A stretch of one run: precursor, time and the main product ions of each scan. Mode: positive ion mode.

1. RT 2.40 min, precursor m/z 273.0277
80.0478 (9), 92.0497 (39), 92.0972 (4), 95.0852 (4), 96.0385 (5), 105.0710 (4), 108.0444 (100), 109.0461 (9), 109.1041 (6), 110.0596 (10), 116.0291 (7), 125.0595 (5), 133.0681 (5), 156.0105 (25), 158.0042 (7), 169.1058 (5), 196.0554 (4)

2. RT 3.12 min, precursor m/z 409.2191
95.0512 (8), 96.0956 (9), 107.0487 (12), 109.0647 (10), 121.0676 (10), 123.1206 (9), 145.0999 (10), 147.1278 (9), 153.0913 (11), 167.0649 (8), 174.1013 (8), 180.0556 (8), 181.0591 (11), 183.1014 (9), 185.0630 (9), 197.1246 (10), 208.1942 (8), 219.0324 (10), 223.1304 (9), 245.0687 (9), 279.1620 (11), 315.2699 (12), 365.1722 (8), 375.1354 (9), 391.2063 (22), 407.1290 (10), 407.2023 (33), 409.2184 (100)

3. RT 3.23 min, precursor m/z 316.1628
97.0662 (4), 103.0527 (4), 105.0702 (19), 107.0494 (100), 108.0520 (9), 121.0666 (4), 130.0772 (5), 133.0652 (43), 134.0687 (5), 136.1098 (4), 169.0900 (4), 174.1012 (4), 177.0698 (5), 183.0956 (6), 194.0722 (6), 195.0845 (4), 203.0882 (5), 211.0712 (8), 213.0871 (5), 223.0789 (8), 279.1341 (4)

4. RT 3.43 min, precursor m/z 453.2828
95.1220 (6), 121.0435 (7), 136.0774 (7), 145.1034 (6), 147.1254 (6), 175.0802 (8), 203.0741 (7), 205.0864 (7), 211.0950 (6), 213.1311 (7), 213.8702 (8), 219.1327 (8), 235.0293 (6), 235.0511 (7), 249.1627 (7), 265.1449 (9), 326.1901 (6), 339.1750 (6), 394.2249 (7), 404.6577 (7), 405.1986 (7), 433.2212 (9), 435.2348 (8), 435.2618 (8), 436.2689 (6), 451.0816 (7), 451.2645 (51), 453.2820 (100)

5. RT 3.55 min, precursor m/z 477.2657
107.0510 (6), 125.0797 (6), 131.0465 (6), 135.0801 (6), 137.1340 (6), 139.0882 (6), 141.0964 (5), 151.0386 (10), 152.1433 (5), 157.1057 (6), 161.0591 (6), 187.1166 (7), 193.0137 (6), 199.0417 (6), 247.0835 (6), 269.0750 (9), 271.1515 (8), 317.1183 (6), 337.0491 (6), 349.1394 (5), 363.1710 (8), 417.1753 (7), 417.2363 (10), 419.2034 (8), 421.2181 (10), 459.2178 (5), 475.2357 (7), 477.2651 (100)

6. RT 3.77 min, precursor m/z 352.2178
57.0529 (6), 95.1240 (7), 101.0420 (6), 104.0365 (5), 105.0681 (6), 106.0715 (7), 121.1027 (6), 123.1184 (5), 125.0572 (7), 137.0455 (5), 137.0934 (8), 161.1376 (6), 165.1104 (6), 171.1161 (6), 175.1039 (6), 177.1256 (5), 185.1281 (6), 192.0854 (5), 194.0806 (6), 203.1451 (6), 205.1254 (7), 265.1417 (6), 287.9073 (7), 333.2035 (20), 334.2057 (7), 335.2027 (9), 350.2782 (5), 352.2148 (100)

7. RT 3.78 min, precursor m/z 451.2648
125.0639 (12), 153.0882 (15), 171.1187 (8), 173.0964 (9), 179.1456 (8), 189.1081 (7), 191.1076 (11), 231.1770 (8), 238.1014 (7), 245.1405 (9), 251.1260 (12), 255.1273 (8), 258.1549 (8), 261.1456 (11), 295.1537 (13), 333.1309 (9), 333.1715 (8), 335.1814 (24), 337.2852 (9), 349.1915 (12), 365.1710 (8), 377.1903 (10), 391.2283 (9), 421.2159 (11), 431.2214 (9), 433.2530 (19), 449.2501 (40), 451.2640 (100)

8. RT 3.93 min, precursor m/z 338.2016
111.0804 (26), 123.0855 (27), 125.0963 (30), 130.0659 (21), 133.0995 (18), 136.0868 (22), 137.0976 (26), 142.1275 (20), 147.1134 (26), 149.0282 (17), 151.0817 (18), 168.0921 (18), 205.1026 (19), 214.0246 (21), 219.0296 (22), 257.1080 (13), 265.1515 (23), 291.1591 (23), 319.1836 (50), 336.1852 (17), 338.1993 (100)

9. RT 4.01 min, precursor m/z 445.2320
93.0745 (42), 95.0828 (40), 99.0475 (53), 109.0656 (49), 120.0684 (40), 123.0434 (100), 123.0812 (40), 125.0978 (67), 133.0605 (40), 135.0816 (50), 139.0743 (54), 143.0936 (44), 151.0378 (68), 151.0730 (63), 159.0790 (57), 163.1097 (61), 171.1141 (63), 175.0743 (62), 176.1180 (47), 189.1190 (63), 197.1165 (40), 199.1445 (46), 209.1467 (51), 227.1270 (59), 235.0869 (41), 237.0948 (44), 261.0943 (42), 391.2087 (61)

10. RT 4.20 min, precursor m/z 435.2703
83.0924 (7), 91.0548 (9), 95.0328 (8), 110.0752 (7), 121.0633 (7), 125.0974 (8), 131.0512 (7), 145.1034 (12), 151.0744 (7), 155.1156 (7), 159.0815 (7), 167.1022 (7), 185.0929 (7), 191.1069 (9), 207.1052 (12), 221.0828 (9), 231.1226 (7), 231.1771 (7), 233.0674 (7), 251.1589 (7), 273.1031 (7), 286.2473 (7), 345.2204 (7), 377.2245 (8), 417.2544 (23), 433.2300 (11), 433.2510 (15), 435.2699 (100)

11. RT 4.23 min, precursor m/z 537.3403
123.0600 (8), 124.1214 (7), 140.0859 (7), 145.1025 (9), 149.0926 (7), 185.0837 (8), 186.0559 (7), 188.0824 (7), 197.1171 (8), 199.0952 (8), 213.1224 (8), 239.0827 (7), 277.1352 (11), 291.1365 (8), 293.1383 (11), 318.0945 (8), 361.1892 (9), 400.2073 (7), 419.2397 (14), 465.2910 (9), 477.2434 (10), 503.2552 (8), 517.2857 (8), 519.2579 (8), 519.3193 (10), 534.2999 (8), 535.3194 (45), 537.3347 (100)

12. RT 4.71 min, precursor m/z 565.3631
123.0411 (8), 132.0860 (8), 133.1037 (8), 139.1166 (8), 143.1057 (7), 147.0820 (7), 175.0762 (8), 177.0550 (18), 183.1069 (8), 184.0054 (9), 251.1257 (9), 253.1422 (9), 261.0814 (11), 265.1472 (11), 267.1568 (19), 268.1400 (8), 288.0865 (8), 319.1833 (8), 323.1479 (12), 335.1859 (10), 351.1740 (11), 421.2448 (8), 505.3044 (14), 545.3489 (9), 547.3619 (9), 562.3483 (13), 563.3553 (51), 565.3662 (100)

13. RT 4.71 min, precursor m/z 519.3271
109.1024 (11), 111.0846 (10), 113.0812 (9), 129.1070 (10), 131.0854 (13), 173.1069 (9), 175.1092 (10), 181.1263 (9), 183.1023 (14), 185.0956 (9), 191.0409 (9), 205.1626 (9), 243.1709 (12), 249.2139 (11), 250.1453 (15), 251.1283 (20), 252.1335 (9), 275.1177 (10), 301.0982 (12), 333.1688 (13), 355.1254 (10), 375.2479 (9), 461.2507 (11), 501.3156 (10), 502.2744 (12), 503.3338 (18), 517.3088 (24), 519.3288 (100)

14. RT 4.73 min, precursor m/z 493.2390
89.9522 (5), 99.0542 (5), 123.0503 (5), 127.1137 (6), 132.0929 (5), 165.0901 (4), 173.0488 (5), 184.1030 (5), 187.1098 (6), 194.0862 (6), 195.1364 (4), 203.0572 (5), 205.0485 (5), 218.0876 (9), 227.1269 (9), 240.1248 (6), 249.1078 (13), 256.1273 (5), 281.1442 (4), 293.1074 (6), 304.1295 (5), 305.1352 (6), 323.1403 (6), 349.1574 (5), 433.2438 (4), 491.2545 (9), 491.2997 (10), 493.2390 (100)

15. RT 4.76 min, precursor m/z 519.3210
72.9041 (9), 83.0470 (9), 93.0703 (10), 95.0464 (9), 107.0872 (10), 123.0397 (10), 123.1211 (10), 135.0781 (10), 145.1035 (10), 147.1110 (11), 171.1188 (10), 209.1351 (12), 263.1675 (17), 275.1661 (14), 281.1890 (9), 293.1586 (10), 313.1875 (9), 328.2365 (9), 333.1617 (11), 376.1818 (10), 393.1950 (9), 403.2111 (11), 405.2470 (10), 443.2786 (12), 463.3029 (14), 501.3243 (16), 517.2803 (24), 519.3246 (100)

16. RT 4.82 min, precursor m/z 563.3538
109.0996 (15), 121.0999 (11), 171.1069 (11), 177.1315 (11), 212.1294 (10), 213.1036 (11), 221.1628 (10), 223.1753 (10), 227.1319 (10), 245.1328 (12), 247.1465 (13), 249.0836 (15), 261.1490 (10), 269.1650 (10), 305.1340 (10), 307.0922 (13), 321.2055 (10), 335.1529 (10), 363.2081 (14), 365.2318 (12), 369.1795 (11), 447.2268 (11), 447.2726 (24), 448.2694 (15), 465.3008 (11), 561.2519 (10), 561.3410 (68), 563.3542 (100)

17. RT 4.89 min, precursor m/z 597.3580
127.0719 (8), 138.1131 (7), 139.0790 (7), 149.1008 (6), 151.0754 (10), 176.0857 (9), 184.0739 (7), 222.1590 (6), 233.1343 (7), 241.1092 (6), 267.1250 (10), 267.1540 (11), 296.1394 (8), 303.1579 (8), 362.1666 (6), 368.1793 (6), 387.2000 (7), 407.2087 (7), 409.1791 (9), 410.2180 (12), 411.1869 (7), 437.2126 (8), 440.2385 (7), 447.7594 (7), 537.3425 (8), 543.3232 (9), 595.3419 (18), 597.3577 (100)

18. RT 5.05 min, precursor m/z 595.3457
139.1190 (8), 149.1008 (9), 181.1263 (10), 184.0757 (13), 189.1132 (11), 199.0982 (10), 205.1256 (11), 251.1291 (9), 253.1339 (8), 265.1385 (10), 273.1494 (8), 280.1748 (9), 323.1596 (8), 337.1941 (10), 351.2147 (27), 377.1887 (9), 379.2097 (8), 391.2050 (9), 407.2391 (17), 408.2433 (11), 408.2755 (9), 409.1839 (18), 409.2469 (8), 421.2268 (10), 482.2938 (8), 593.3444 (25), 593.3856 (13), 595.3434 (100)

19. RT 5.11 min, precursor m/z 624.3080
393.9715 (6), 413.9751 (5), 477.9899 (6), 540.0081 (13), 558.0166 (4), 622.0284 (100), 624.3055 (4)

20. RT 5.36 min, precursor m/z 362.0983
95.0506 (12), 105.0335 (25), 107.0875 (5), 109.0640 (5), 109.0975 (6), 123.0388 (5), 151.0392 (84), 152.0421 (12), 201.2224 (5), 229.0853 (52), 230.0894 (10), 232.0733 (6), 256.0039 (13), 259.0258 (6), 260.0345 (10), 267.0332 (18), 268.0315 (6), 274.0125 (13), 278.0438 (17), 285.0436 (44), 301.0151 (7), 303.0515 (60), 304.0583 (5), 314.9894 (6), 319.0245 (22), 321.0633 (100), 322.0672 (16), 344.2515 (5)

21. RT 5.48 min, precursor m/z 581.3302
79.0564 (7), 109.0648 (5), 109.1016 (8), 125.0969 (8), 127.0785 (5), 133.0995 (7), 161.0946 (5), 175.0196 (5), 184.0744 (5), 227.1271 (7), 228.2704 (7), 267.1202 (12), 283.1424 (7), 293.1711 (8), 319.1716 (5), 337.1596 (8), 351.1909 (6), 371.2401 (9), 379.2366 (5), 384.2233 (6), 393.2195 (16), 399.2283 (5), 409.2154 (10), 410.2274 (5), 421.2114 (12), 479.2673 (7), 579.3483 (12), 581.3288 (100)

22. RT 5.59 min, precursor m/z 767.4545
123.0801 (7), 125.0970 (8), 139.0776 (5), 163.1154 (5), 184.0739 (7), 189.1134 (6), 213.1078 (6), 227.1231 (6), 245.1394 (6), 251.1699 (5), 297.2266 (5), 325.1611 (5), 353.2289 (5), 397.2188 (6), 437.2127 (12), 565.2878 (6), 579.2753 (6), 579.3449 (5), 580.3535 (7), 581.3469 (6), 583.3051 (5), 595.3641 (6), 695.3526 (6), 695.4261 (6), 731.3586 (5), 765.4450 (19), 765.5153 (6), 767.4550 (100)

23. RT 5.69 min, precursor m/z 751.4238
91.0585 (10), 111.0803 (10), 125.0616 (11), 191.1040 (11), 219.1385 (10), 221.1270 (10), 227.1314 (21), 275.1571 (11), 291.1593 (16), 294.2094 (11), 381.2294 (13), 409.2199 (11), 412.1794 (10), 415.2375 (16), 421.2611 (11), 423.1956 (12), 424.1993 (10), 473.2220 (10), 505.3121 (12), 536.3636 (10), 561.2891 (11), 563.3835 (10), 577.3362 (10), 579.3369 (11), 748.4270 (16), 749.4278 (19), 749.4486 (21), 751.4225 (100)

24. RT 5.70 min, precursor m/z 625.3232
137.1318 (4), 227.1285 (9), 331.1897 (6), 331.9582 (6), 393.9661 (4), 415.9709 (5), 477.9894 (13), 540.0029 (15), 541.0070 (10), 558.0212 (9), 621.9619 (6), 622.0273 (100), 623.0279 (36), 623.3378 (9)

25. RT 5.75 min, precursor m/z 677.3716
107.0883 (7), 109.0999 (7), 159.1242 (6), 161.0972 (6), 167.1099 (8), 172.1179 (7), 177.0886 (7), 177.1230 (8), 184.0721 (9), 223.1336 (6), 227.1267 (7), 244.1795 (6), 245.1333 (6), 249.1092 (6), 259.1623 (6), 277.1952 (6), 279.1773 (6), 283.1588 (11), 343.2284 (6), 439.3208 (8), 451.3357 (9), 469.3788 (6), 487.3067 (8), 515.3159 (7), 519.3170 (6), 611.3999 (7), 675.3712 (10), 677.3713 (100)

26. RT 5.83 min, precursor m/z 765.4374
99.0483 (6), 125.0975 (11), 149.0952 (6), 151.1113 (7), 163.1156 (6), 211.1377 (6), 212.1440 (6), 227.1232 (6), 285.1117 (8), 293.1519 (5), 293.2149 (5), 296.2389 (5), 319.1921 (8), 351.2102 (7), 399.2342 (7), 423.2341 (6), 437.2177 (8), 438.2033 (8), 451.2359 (6), 453.2502 (6), 461.2346 (7), 521.2808 (5), 552.3350 (5), 577.3342 (11), 578.3430 (7), 579.3385 (9), 763.4241 (18), 765.4382 (100)

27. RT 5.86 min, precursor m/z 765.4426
145.1053 (16), 154.0978 (11), 163.0927 (12), 189.1098 (14), 211.0980 (12), 217.1447 (13), 227.1277 (27), 258.2768 (14), 261.1492 (10), 267.1205 (14), 351.2102 (11), 353.2036 (12), 387.2382 (12), 419.1920 (13), 437.2251 (12), 449.2501 (14), 453.2484 (13), 492.4495 (12), 495.3200 (12), 577.3342 (12), 578.3433 (22), 579.3500 (12), 595.3079 (11), 703.4165 (13), 710.4534 (13), 763.3029 (12), 763.4199 (20), 765.4370 (100)

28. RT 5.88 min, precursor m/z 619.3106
107.0887 (14), 133.0880 (16), 153.0899 (13), 191.1001 (15), 227.1274 (37), 228.1319 (13), 287.9525 (14), 290.9210 (13), 305.9763 (13), 333.1615 (14), 351.9655 (12), 352.9557 (12), 354.1840 (13), 393.9726 (28), 413.9769 (27), 415.2343 (14), 415.9710 (30), 455.9853 (16), 457.9754 (13), 475.9891 (37), 477.9901 (48), 540.0040 (98), 541.0060 (23), 558.0156 (40), 573.2979 (18), 617.3605 (16), 617.4231 (19), 619.3104 (100)

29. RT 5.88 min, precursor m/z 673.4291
105.0718 (12), 109.0684 (9), 123.1184 (10), 135.0798 (10), 137.1311 (9), 139.1095 (15), 151.0426 (10), 151.1062 (9), 169.1024 (15), 173.1012 (10), 177.0859 (9), 177.1283 (11), 189.1014 (9), 191.1435 (12), 200.1560 (10), 207.1310 (13), 216.0981 (10), 249.1730 (10), 269.1518 (10), 307.1967 (13), 469.2426 (12), 469.3383 (13), 469.7240 (10), 485.2807 (12), 511.3289 (12), 670.4205 (10), 671.3702 (15), 671.4467 (100)

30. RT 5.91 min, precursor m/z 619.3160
107.0871 (19), 125.0959 (19), 189.1126 (19), 212.9132 (17), 227.1271 (35), 267.9413 (21), 287.9497 (15), 290.9318 (16), 311.9465 (16), 333.1448 (24), 372.9403 (12), 393.9688 (22), 413.9789 (26), 414.9675 (12), 415.2239 (15), 415.9695 (14), 443.2634 (16), 455.9851 (43), 475.9943 (33), 477.9897 (39), 478.9842 (16), 540.0059 (100), 541.0114 (13), 558.0089 (51), 585.3607 (15), 617.3564 (15), 617.3930 (17), 619.3077 (96)

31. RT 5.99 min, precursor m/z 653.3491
107.0829 (11), 109.1016 (14), 123.0808 (11), 133.1040 (13), 184.0723 (12), 209.0802 (12), 211.0919 (22), 227.1102 (11), 227.1274 (17), 231.1448 (8), 239.1280 (13), 245.1354 (9), 263.1719 (9), 347.1802 (10), 437.2138 (19), 437.3526 (9), 438.2165 (12), 443.2782 (19), 446.2684 (9), 465.2460 (13), 466.2460 (15), 467.2433 (11), 583.3798 (9), 609.3173 (23), 650.4294 (14), 651.3707 (10), 651.4037 (14), 653.3514 (100)

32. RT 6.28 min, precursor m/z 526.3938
103.0497 (5), 105.0730 (8), 109.0996 (5), 110.0690 (5), 125.1006 (6), 133.0872 (7), 135.0791 (5), 135.8453 (5), 138.0663 (5), 151.1136 (5), 153.0956 (6), 161.1290 (5), 165.0513 (5), 183.1366 (5), 193.2022 (5), 201.1371 (5), 227.2002 (100), 228.2013 (17), 251.1826 (5), 253.1116 (6), 267.0324 (5), 284.0010 (6), 321.1815 (5), 351.1623 (7), 362.0533 (6), 443.3335 (8), 466.2174 (6), 523.3341 (6)

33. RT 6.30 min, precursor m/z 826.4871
113.1024 (7), 125.0979 (12), 171.1015 (7), 189.1116 (24), 200.1279 (6), 207.1097 (15), 213.1167 (11), 227.1275 (100), 227.2427 (7), 228.1339 (11), 242.2898 (7), 244.0688 (7), 245.1390 (80), 246.1419 (18), 271.0993 (7), 313.2717 (91), 314.2752 (22), 315.2775 (8), 329.1607 (7), 363.2474 (8), 426.2751 (7), 453.3391 (7), 483.3662 (45), 484.3728 (37), 519.3469 (6), 626.2717 (7), 762.3680 (7), 823.5225 (7)

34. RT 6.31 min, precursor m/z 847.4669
89.0592 (4), 173.1305 (4), 184.0767 (10), 207.1021 (4), 227.1288 (5), 242.2867 (5), 245.1433 (7), 307.1820 (5), 313.2705 (6), 349.1835 (5), 361.1402 (4), 361.1970 (4), 414.2848 (4), 436.1835 (4), 470.3243 (4), 483.3667 (6), 484.3658 (6), 591.2281 (6), 591.3826 (6), 659.3563 (5), 660.3622 (5), 685.4121 (4), 712.4449 (4), 827.4570 (4), 844.5353 (9), 845.4722 (5), 845.5110 (9), 847.4688 (100)

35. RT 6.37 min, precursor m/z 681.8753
89.0600 (100), 107.0838 (28), 119.0537 (68), 121.0982 (24), 133.0874 (75), 134.0882 (31), 146.0669 (33), 147.0481 (43), 163.0765 (34), 166.1012 (23), 177.1120 (72), 184.0728 (32), 189.1150 (28), 210.1153 (44), 213.1127 (24), 221.0619 (22), 251.0597 (26), 251.1318 (22), 271.1713 (22), 283.1733 (23), 308.1328 (22), 319.2271 (27), 339.1859 (28), 375.1975 (26), 493.3640 (27), 637.3519 (23), 679.4195 (84), 680.3435 (24)

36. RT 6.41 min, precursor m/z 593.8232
95.0463 (21), 98.1051 (21), 133.0864 (100), 143.0882 (21), 145.0686 (36), 147.0487 (25), 155.1044 (31), 163.0769 (22), 167.1125 (20), 177.1155 (30), 183.0773 (30), 189.0934 (40), 197.0857 (20), 207.1011 (55), 226.0415 (25), 227.0475 (22), 243.2143 (20), 253.0482 (21), 287.1484 (21), 293.1833 (20), 335.1455 (22), 375.1927 (22), 407.3005 (52), 455.2065 (22), 591.3777 (43)

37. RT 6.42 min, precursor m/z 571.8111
89.0602 (61), 119.0542 (52), 119.0840 (39), 120.0618 (21), 121.0611 (27), 133.0853 (66), 144.0774 (27), 147.0484 (100), 163.0791 (31), 177.1107 (46), 179.1057 (32), 188.1043 (22), 189.0882 (22), 195.0974 (39), 205.1226 (24), 207.1029 (43), 223.0600 (32), 269.1649 (22), 287.3096 (21), 295.1600 (28), 299.0422 (22), 309.1335 (22), 313.2720 (30), 375.1991 (24), 382.2897 (22), 383.2443 (25), 471.2749 (23), 488.3302 (21)

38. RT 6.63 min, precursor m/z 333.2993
91.0547 (50), 91.0775 (6), 91.0928 (5), 92.0567 (5), 149.0933 (5), 221.1271 (5), 240.2679 (100), 241.2703 (25), 275.1737 (5)

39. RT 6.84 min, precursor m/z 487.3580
81.0698 (7), 84.0444 (6), 95.0865 (9), 98.0656 (6), 107.0878 (9), 109.1037 (8), 111.0845 (7), 123.1184 (6), 125.0550 (8), 147.1182 (6), 150.0993 (7), 155.1078 (6), 158.0983 (7), 169.1601 (7), 176.1516 (7), 187.1031 (6), 207.1869 (10), 251.1793 (8), 289.2875 (6), 305.1616 (8), 307.2560 (12), 309.2629 (7), 313.2260 (7), 431.3175 (6), 461.3024 (8), 481.2704 (6), 485.3126 (9), 487.3590 (100)

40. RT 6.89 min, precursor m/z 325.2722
77.0385 (11), 97.0644 (10), 109.1039 (9), 131.0899 (10), 135.1637 (11), 156.1786 (12), 184.2039 (10), 186.2204 (100), 187.2265 (25), 308.2988 (7), 309.2757 (7)

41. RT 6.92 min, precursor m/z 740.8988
89.0604 (31), 115.0726 (10), 119.0523 (28), 133.0856 (100), 134.0912 (12), 145.0674 (16), 147.0465 (41), 163.0766 (39), 166.0893 (17), 167.0544 (13), 169.0358 (12), 177.1117 (38), 185.0912 (11), 188.1031 (18), 189.0924 (37), 195.0506 (17), 207.1055 (51), 215.1261 (22), 223.0618 (10), 227.2001 (20), 251.1288 (29), 265.1637 (10), 283.1741 (19), 297.0781 (9), 299.0604 (11), 300.0601 (10), 327.2021 (9), 731.3235 (12)

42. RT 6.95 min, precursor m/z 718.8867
89.0603 (100), 117.0637 (19), 119.0520 (57), 133.0860 (78), 144.0786 (20), 145.0681 (26), 147.0465 (70), 159.1000 (23), 163.0775 (31), 166.0918 (21), 167.0547 (38), 177.1133 (61), 189.0919 (21), 195.0498 (24), 207.1033 (50), 221.1394 (19), 239.1464 (20), 251.1300 (26), 283.1708 (23), 295.1567 (30), 299.0617 (50), 407.2690 (18), 437.2267 (20)

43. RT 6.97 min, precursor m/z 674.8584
89.0603 (77), 115.0751 (29), 119.0535 (90), 133.0861 (94), 145.0695 (30), 147.0470 (100), 163.0784 (76), 167.0576 (21), 177.1124 (78), 184.0729 (20), 189.0922 (30), 191.0722 (33), 195.0499 (33), 207.1048 (46), 233.1195 (34), 251.1300 (41), 268.1498 (30), 299.0612 (59), 300.0594 (31), 301.0566 (20), 333.1473 (27), 387.2355 (20), 393.2098 (23)

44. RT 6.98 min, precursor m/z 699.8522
125.0974 (16), 133.0856 (33), 147.1177 (12), 167.0577 (11), 177.1113 (14), 188.1207 (11), 189.1121 (19), 211.1290 (16), 221.1399 (14), 226.0425 (16), 227.1223 (19), 234.1540 (11), 245.1550 (17), 245.2029 (11), 270.3129 (16), 283.1722 (16), 293.2151 (19), 383.2379 (11), 387.2076 (17), 415.2280 (11), 438.3364 (13), 497.3509 (16), 498.3487 (11), 649.4493 (12), 696.4449 (12), 697.4073 (14), 697.4442 (11), 699.8493 (100)

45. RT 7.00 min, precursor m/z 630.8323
89.0598 (76), 119.0517 (66), 133.0852 (100), 145.0677 (24), 147.0458 (68), 163.0771 (72), 167.0561 (43), 173.1173 (21), 177.0355 (28), 177.1128 (83), 189.0941 (38), 195.0532 (30), 207.1056 (60), 221.0649 (33), 225.0395 (31), 233.1202 (29), 251.1304 (35), 281.0480 (31), 285.0091 (33), 299.0610 (89), 300.0602 (34), 331.1712 (28), 333.1683 (24)

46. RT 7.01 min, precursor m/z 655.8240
89.0606 (19), 117.0906 (7), 119.0545 (14), 119.0877 (11), 121.0501 (9), 125.0980 (10), 133.0869 (16), 145.0691 (7), 149.0967 (7), 167.0548 (9), 167.1062 (11), 181.0822 (7), 199.1346 (11), 201.1263 (7), 207.1054 (8), 213.1118 (9), 233.1189 (8), 251.1320 (7), 251.1636 (7), 255.2093 (9), 282.1447 (9), 299.0615 (12), 346.2456 (10), 411.2784 (7), 653.4396 (10), 655.8278 (100)

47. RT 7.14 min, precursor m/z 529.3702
83.0869 (3), 119.0829 (3), 127.1190 (3), 130.0614 (3), 147.1159 (4), 149.1355 (3), 161.1301 (3), 163.1511 (4), 179.1137 (3), 189.1638 (4), 191.1785 (4), 201.1614 (5), 203.1715 (4), 217.0858 (3), 222.1085 (4), 228.1591 (3), 229.2011 (3), 231.1862 (3), 233.1140 (12), 235.1323 (4), 239.2399 (3), 289.1556 (3), 319.2275 (15), 321.2472 (4), 329.2040 (3), 405.2670 (3), 527.4448 (3), 529.3684 (100)

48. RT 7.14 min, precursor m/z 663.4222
184.0739 (7), 211.0944 (4), 227.1285 (4), 333.1454 (100), 334.1486 (23), 353.2647 (32), 354.2682 (10), 661.3550 (24), 661.4176 (8)

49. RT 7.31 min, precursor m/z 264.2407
121.0286 (100), 122.0327 (11), 131.0854 (4), 139.0397 (12), 140.0406 (6)

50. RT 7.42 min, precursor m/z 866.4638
87.0436 (19), 89.0613 (44), 115.0753 (31), 119.0540 (39), 133.0883 (100), 134.0892 (21), 145.0679 (23), 147.0470 (54), 159.1030 (24), 163.0771 (49), 167.0578 (32), 175.0963 (29), 177.1124 (73), 189.0930 (40), 205.1272 (21), 207.1034 (77), 208.1040 (20), 222.0676 (21), 231.1434 (18), 239.1488 (27), 249.1477 (22), 251.1288 (42), 283.1704 (34), 355.0669 (35), 356.0701 (33), 455.3356 (19), 863.5513 (31), 864.5795 (33)

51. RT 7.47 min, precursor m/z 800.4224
89.0621 (35), 103.0204 (9), 115.0748 (14), 117.0889 (10), 119.0528 (28), 120.0528 (11), 133.0858 (100), 134.0885 (10), 144.0778 (10), 147.0486 (27), 159.1017 (12), 163.0788 (34), 167.0537 (17), 177.1112 (51), 188.0999 (10), 189.0926 (10), 195.0503 (9), 207.1064 (31), 208.1095 (13), 221.1378 (24), 223.0633 (10), 233.1212 (13), 251.1304 (32), 285.0088 (14), 299.0643 (9), 355.0698 (24), 357.0614 (11), 371.1023 (13)

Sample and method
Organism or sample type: Homo sapiens
Mass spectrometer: maXis
Study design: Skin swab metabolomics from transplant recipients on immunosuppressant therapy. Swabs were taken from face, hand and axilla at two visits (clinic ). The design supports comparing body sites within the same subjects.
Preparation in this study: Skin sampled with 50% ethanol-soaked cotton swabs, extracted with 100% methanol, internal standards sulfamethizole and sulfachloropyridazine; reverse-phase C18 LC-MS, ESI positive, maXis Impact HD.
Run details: treatment: immunosuppressant therapy after organ transplant; time: clinic visit; side: Left; extract: methanol 100%; clinical group: transplant recipients, chronic illness; material: face skin swab; method: reverse phase C18, ESI positive, maXis Impact HD
Dataset: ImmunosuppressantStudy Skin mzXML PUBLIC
